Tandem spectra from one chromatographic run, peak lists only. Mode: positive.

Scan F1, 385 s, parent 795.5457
{[50.0685, 8]|[200.8873, 5]|[210.8623, 6]|[271.0840, 7]|[271.2151, 8]|[289.1369, 9]|[300.8898, 7]|[301.0728, 5]|[323.0843, 7]|[337.1696, 6]|[340.1658, 6]|[341.2202, 6]|[354.2437, 5]|[358.1995, 5]|[391.1988, 9]|[425.8943, 9]|[456.2420, 7]|[466.8294, 8]|[469.9136, 7]|[483.8133, 5]|[509.4492, 5]|[523.0797, 6]|[542.5407, 6]|[608.9508, 4]|[613.3203, 5]|[635.9084, 7]|[670.6777, 6]|[675.6973, 5]|[677.8047, 6]|[685.5002, 6]|[731.7181, 6]|[737.1337, 4]|[776.4616, 5]|[793.3353, 7]|[793.5596, 8]|[795.5464, 100]}

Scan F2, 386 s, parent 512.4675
{[111.1183, 30]|[116.1101, 38]|[119.0714, 32]|[147.9981, 29]|[154.0296, 42]|[154.9697, 34]|[179.1788, 31]|[185.1370, 27]|[186.0861, 28]|[191.1788, 24]|[206.8696, 28]|[239.0846, 27]|[250.1885, 39]|[263.2145, 29]|[283.1740, 22]|[302.1479, 24]|[309.0021, 32]|[311.2931, 54]|[312.3047, 28]|[314.2091, 30]|[321.1767, 25]|[329.3141, 27]|[330.0080, 29]|[332.7145, 29]|[332.8561, 30]|[340.2796, 33]|[354.9371, 27]|[368.3542, 100]|[369.3582, 25]|[378.2689, 27]|[400.7758, 25]|[448.1579, 28]|[457.2076, 24]|[482.7019, 41]|[496.3313, 36]|[512.4657, 27]}

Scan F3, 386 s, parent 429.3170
{[120.9707, 11]|[129.9880, 8]|[163.1094, 11]|[170.9521, 10]|[174.9834, 7]|[189.1641, 10]|[198.1322, 14]|[205.1897, 10]|[214.1555, 11]|[223.1078, 11]|[244.2207, 11]|[247.8767, 8]|[250.1822, 9]|[263.8349, 6]|[269.0331, 6]|[274.2919, 8]|[296.8296, 6]|[297.7974, 10]|[309.2121, 5]|[311.2786, 11]|[311.3332, 9]|[312.0958, 7]|[315.1625, 6]|[316.1031, 6]|[316.1668, 11]|[321.3372, 6]|[338.8162, 11]|[340.0227, 8]|[340.8343, 6]|[345.1952, 6]|[350.8690, 9]|[353.2779, 7]|[369.3526, 6]|[371.4058, 9]|[427.4032, 6]|[429.3167, 100]}

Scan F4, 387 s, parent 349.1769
{[61.0691, 52]|[115.0327, 100]|[128.9530, 34]|[129.0479, 48]|[131.0682, 28]|[133.0903, 41]|[153.0037, 30]|[166.8676, 34]|[174.1287, 43]|[187.1465, 40]|[192.9746, 38]|[232.1676, 22]|[252.8147, 24]|[347.2692, 49]}

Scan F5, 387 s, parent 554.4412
{[79.9871, 23]|[88.0825, 38]|[92.9738, 30]|[119.9548, 28]|[123.1145, 23]|[128.1158, 34]|[139.1110, 29]|[157.8148, 37]|[193.0493, 29]|[201.1131, 28]|[238.1161, 30]|[255.1303, 31]|[257.9517, 31]|[261.1422, 33]|[267.9112, 26]|[277.2170, 26]|[281.2080, 42]|[283.2619, 100]|[284.2636, 24]|[322.3192, 29]|[336.1324, 32]|[340.3187, 99]|[341.3140, 75]|[341.3469, 23]|[342.3204, 31]|[344.8181, 25]|[363.2310, 27]|[371.2370, 23]|[392.3531, 27]|[403.8139, 30]|[412.4632, 28]|[423.4169, 27]|[483.0956, 28]|[494.8159, 38]|[547.0704, 26]|[552.3718, 48]}

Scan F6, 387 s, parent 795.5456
{[129.9857, 12]|[184.1660, 11]|[203.0342, 7]|[250.1853, 11]|[259.9343, 8]|[287.2751, 11]|[291.1916, 14]|[297.0320, 9]|[347.1098, 12]|[351.1859, 6]|[358.7987, 14]|[377.1664, 6]|[393.8369, 7]|[404.9146, 12]|[409.1793, 7]|[422.3650, 9]|[447.2314, 12]|[450.7953, 7]|[455.1585, 12]|[481.1857, 7]|[491.2537, 14]|[548.8549, 13]|[551.3665, 7]|[564.7386, 6]|[604.7390, 8]|[606.7818, 14]|[616.7558, 7]|[640.3934, 11]|[672.7308, 7]|[673.3349, 8]|[740.4122, 6]|[750.8801, 7]|[769.7099, 8]|[779.4206, 6]|[784.7252, 6]|[795.5444, 100]}

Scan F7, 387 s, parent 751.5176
{[128.9530, 4]|[156.1191, 5]|[184.1579, 6]|[186.0589, 5]|[258.9789, 4]|[271.1528, 4]|[283.2645, 5]|[301.1523, 6]|[304.7935, 4]|[313.9834, 4]|[350.8913, 5]|[360.1572, 4]|[367.8546, 4]|[369.1422, 4]|[399.8320, 9]|[451.6916, 3]|[452.4280, 3]|[508.8340, 5]|[544.7916, 5]|[569.3028, 4]|[570.3196, 4]|[617.7596, 4]|[619.3784, 6]|[636.7469, 4]|[640.7209, 4]|[662.3941, 5]|[663.5985, 5]|[706.0656, 5]|[707.0073, 4]|[708.7601, 5]|[709.3693, 4]|[719.4564, 4]|[736.6906, 4]|[740.4230, 6]|[748.4550, 5]|[751.5154, 100]}

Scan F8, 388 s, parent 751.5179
{[107.9623, 5]|[201.0791, 4]|[205.0699, 6]|[216.1260, 5]|[247.1689, 4]|[275.1528, 4]|[282.8759, 5]|[307.1225, 5]|[309.2329, 4]|[311.3002, 4]|[346.8426, 4]|[377.1546, 4]|[422.3852, 4]|[459.8968, 4]|[462.1704, 4]|[464.8015, 4]|[474.5241, 4]|[475.5002, 4]|[485.3378, 4]|[485.7150, 4]|[489.9485, 5]|[553.7336, 4]|[572.3317, 4]|[605.9581, 5]|[611.7386, 4]|[613.4678, 4]|[637.6962, 4]|[654.8135, 5]|[657.7761, 4]|[668.8332, 4]|[709.3871, 9]|[711.9586, 4]|[715.4948, 4]|[741.6796, 5]|[749.0148, 4]|[751.5163, 100]}

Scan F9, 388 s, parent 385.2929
{[100.9871, 7]|[101.9454, 11]|[113.1437, 11]|[115.0487, 10]|[133.0581, 9]|[143.0900, 11]|[163.1373, 8]|[172.1095, 12]|[184.1123, 6]|[187.7759, 7]|[197.1359, 8]|[214.8959, 10]|[218.0410, 10]|[233.1450, 12]|[239.1121, 10]|[240.1752, 9]|[243.2262, 8]|[249.9145, 8]|[250.1695, 9]|[258.8538, 7]|[273.0339, 8]|[296.9392, 10]|[297.0558, 7]|[297.8763, 9]|[301.0278, 7]|[302.1477, 9]|[309.2049, 11]|[310.1577, 10]|[312.2750, 10]|[316.2056, 8]|[338.1569, 7]|[366.0015, 9]|[368.2210, 10]|[368.3356, 9]|[383.2283, 7]|[385.2897, 100]}

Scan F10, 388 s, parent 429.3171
{[65.9151, 30]|[102.0882, 37]|[135.8646, 52]|[142.1203, 50]|[148.1095, 5]|[162.9695, 46]|[166.1740, 49]|[197.0186, 45]|[233.8202, 33]|[237.1280, 39]|[239.0106, 46]|[267.9110, 34]|[309.8703, 53]|[328.9132, 38]|[330.0693, 55]|[333.9354, 26]|[334.1500, 40]|[342.2061, 41]|[371.1525, 46]|[373.7376, 48]|[383.2790, 38]|[395.2047, 35]|[401.4772, 20]|[408.1088, 47]|[410.3717, 34]|[413.1747, 39]|[427.2795, 35]|[427.3124, 12]|[429.3169, 100]}

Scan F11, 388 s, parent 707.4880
{[165.0495, 3]|[238.0392, 2]|[247.1970, 4]|[250.1821, 4]|[271.8643, 3]|[298.8596, 3]|[336.8588, 3]|[344.2822, 3]|[348.9365, 3]|[361.8248, 3]|[371.1678, 2]|[374.0186, 2]|[374.1341, 3]|[399.9831, 3]|[421.4326, 3]|[427.1849, 2]|[448.4568, 4]|[496.9564, 3]|[500.1518, 2]|[503.1164, 3]|[513.9333, 2]|[518.0206, 3]|[525.2783, 2]|[544.4244, 4]|[557.5480, 3]|[561.7623, 2]|[568.1348, 3]|[569.3832, 3]|[570.6758, 3]|[589.4911, 3]|[627.3990, 3]|[691.0984, 3]|[696.0783, 3]|[699.6328, 2]|[704.3632, 2]|[707.4912, 100]}

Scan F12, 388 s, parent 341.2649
{[93.0678, 32]|[109.1028, 34]|[121.1020, 23]|[139.8867, 36]|[142.0823, 22]|[146.8839, 22]|[160.8977, 22]|[168.0910, 30]|[170.9573, 25]|[186.1186, 13]|[188.1279, 8]|[191.8839, 33]|[191.9970, 25]|[196.1032, 27]|[205.1240, 34]|[252.1726, 22]|[256.1007, 20]|[270.8610, 18]|[274.8656, 22]|[299.2244, 24]|[303.2316, 22]|[307.2097, 27]|[312.1554, 7]|[326.1575, 23]|[341.2625, 100]}

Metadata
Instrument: maXis
Sample: extract: methanol; dose: 10 µM; run type: standard
Data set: NIH Pharmacologically Active Library
Accession: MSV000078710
